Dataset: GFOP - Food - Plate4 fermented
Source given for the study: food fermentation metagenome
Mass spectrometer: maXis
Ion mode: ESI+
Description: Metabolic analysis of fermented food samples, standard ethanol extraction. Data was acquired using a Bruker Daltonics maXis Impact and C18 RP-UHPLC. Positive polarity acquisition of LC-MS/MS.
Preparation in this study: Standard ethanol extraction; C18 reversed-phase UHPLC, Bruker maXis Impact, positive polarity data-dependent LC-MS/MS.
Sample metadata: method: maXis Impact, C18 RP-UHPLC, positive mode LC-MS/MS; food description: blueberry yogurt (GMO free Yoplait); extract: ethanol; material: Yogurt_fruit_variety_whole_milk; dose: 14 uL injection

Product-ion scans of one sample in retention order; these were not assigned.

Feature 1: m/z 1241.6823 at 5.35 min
strong (>30%): 441.3070 1151.6920 864.4510 864.9513 1131.0748 1131.5747 730.9548 920.9949 921.4908 1152.6963 1241.6853 734.3729 1132.0769 649.3233 731.4547 808.4099 807.9061 649.8257 261.1227 865.4498 1094.6700 421.1704 734.8739 231.1703 779.3974 1046.5253 233.1274 1003.0286 731.9568 211.1428 723.3506 921.9904 722.8542
medium (5-30%): 442.3124 1067.0555 197.1297

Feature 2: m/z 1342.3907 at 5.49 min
strong (>30%): 475.2228 583.3249 1057.5369
medium (5-30%): 227.1025 476.2245 1032.6083 638.3538 584.3282 326.1712 1058.5493 1033.6132 300.1909 455.2626 968.5243 1071.5909 453.2443 340.1640 603.2781 1059.5387 639.3555 707.3750 933.5391 409.2478 296.1983 308.1987 342.1821 228.1058 620.3359 968.0167 199.1049 610.3492 809.4114 908.4822 197.1291 395.2642 463.2546

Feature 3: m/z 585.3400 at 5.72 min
strong (>30%): 216.1232
medium (5-30%): 585.3416 123.1177 159.0650 217.1274 371.2191 242.1346
weak (<5%): 176.0921 202.1077 372.2120

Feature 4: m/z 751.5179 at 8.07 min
strong (>30%): 751.5208
medium (5-30%): 184.0732 365.1060 133.0867

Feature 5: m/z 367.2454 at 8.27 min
strong (>30%): 365.1067
medium (5-30%): 203.0527 185.0447 367.2446 229.1806

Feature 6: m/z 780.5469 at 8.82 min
strong (>30%): 184.0738
medium (5-30%): 780.5490 146.9819 721.4800 597.4860 722.4859 185.0773
weak (<5%): 601.5132 598.4922 575.4979 365.1021 599.4960

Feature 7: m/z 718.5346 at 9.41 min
strong (>30%): 184.0736 577.5201 575.5038
medium (5-30%): 578.5274 576.5060 185.0761 239.2348
weak (<5%): 306.2800 579.5272 95.0841 339.2847 282.2805 365.1082 313.2751

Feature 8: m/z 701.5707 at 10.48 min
strong (>30%): 365.1071 701.5712 339.2894 264.2668
medium (5-30%): 184.0738 340.2878 366.1086 364.2675 203.0503 520.4987 265.2627 337.2690

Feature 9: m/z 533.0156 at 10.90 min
strong (>30%): 365.1057
medium (5-30%): 366.1099 203.0531 185.0421
weak (<5%): 367.1068 531.3887 381.7986 426.7956 282.2802 318.7960

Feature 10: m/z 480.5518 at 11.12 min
strong (>30%): 480.5494
medium (5-30%): 365.1067
weak (<5%): 134.9967

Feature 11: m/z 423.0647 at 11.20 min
strong (>30%): 365.1056 203.0523
medium (5-30%): 366.1076 185.0426 421.2300

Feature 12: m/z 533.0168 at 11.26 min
strong (>30%): 365.1064
medium (5-30%): 366.1117 203.0535
weak (<5%): 367.1176 381.8017 531.4872 185.0421 336.8047 531.3796 426.7993

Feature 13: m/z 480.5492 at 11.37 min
strong (>30%): 480.5510 365.1035
medium (5-30%): 185.0418
weak (<5%): 366.1064

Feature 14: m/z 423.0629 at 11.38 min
strong (>30%): 365.1048
medium (5-30%): 203.0507 366.1115 185.0414
weak (<5%): 367.1142

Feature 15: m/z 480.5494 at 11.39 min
strong (>30%): 480.5515
medium (5-30%): 365.1013
weak (<5%): 203.0501

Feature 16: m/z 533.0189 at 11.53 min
strong (>30%): 365.1050
medium (5-30%): 366.1093 203.0529
weak (<5%): 185.0448 135.0074 531.3829 336.8017 367.1103 531.4259 363.7947

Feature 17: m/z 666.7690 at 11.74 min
strong (>30%): 666.7712 365.1053
medium (5-30%): 135.0024

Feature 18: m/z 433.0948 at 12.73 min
strong (>30%): 365.1052
medium (5-30%): 366.1092 203.0531 185.0402
weak (<5%): 365.0358 367.1188 177.0128 267.0475 431.2908

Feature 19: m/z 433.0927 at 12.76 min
strong (>30%): 365.1067
medium (5-30%): 203.0529 366.1096 185.0426
weak (<5%): 367.1139 431.2971

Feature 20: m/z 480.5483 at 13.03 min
strong (>30%): 480.5504
medium (5-30%): 365.1069 135.0037
weak (<5%): 366.1088

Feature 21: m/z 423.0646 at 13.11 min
strong (>30%): 365.1051
medium (5-30%): 203.0524 366.1078 185.0420
weak (<5%): 367.1091

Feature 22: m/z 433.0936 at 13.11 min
strong (>30%): 365.1060
medium (5-30%): 203.0529 366.1078 185.0435
weak (<5%): 177.0121 367.1082

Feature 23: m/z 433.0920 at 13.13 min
strong (>30%): 365.1052
medium (5-30%): 203.0527 366.1089 185.0412
weak (<5%): 367.1128 177.0128 204.0522

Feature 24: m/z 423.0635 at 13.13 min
strong (>30%): 365.1060
medium (5-30%): 203.0524 366.1038 185.0436
weak (<5%): 367.1077 365.0369 204.0573
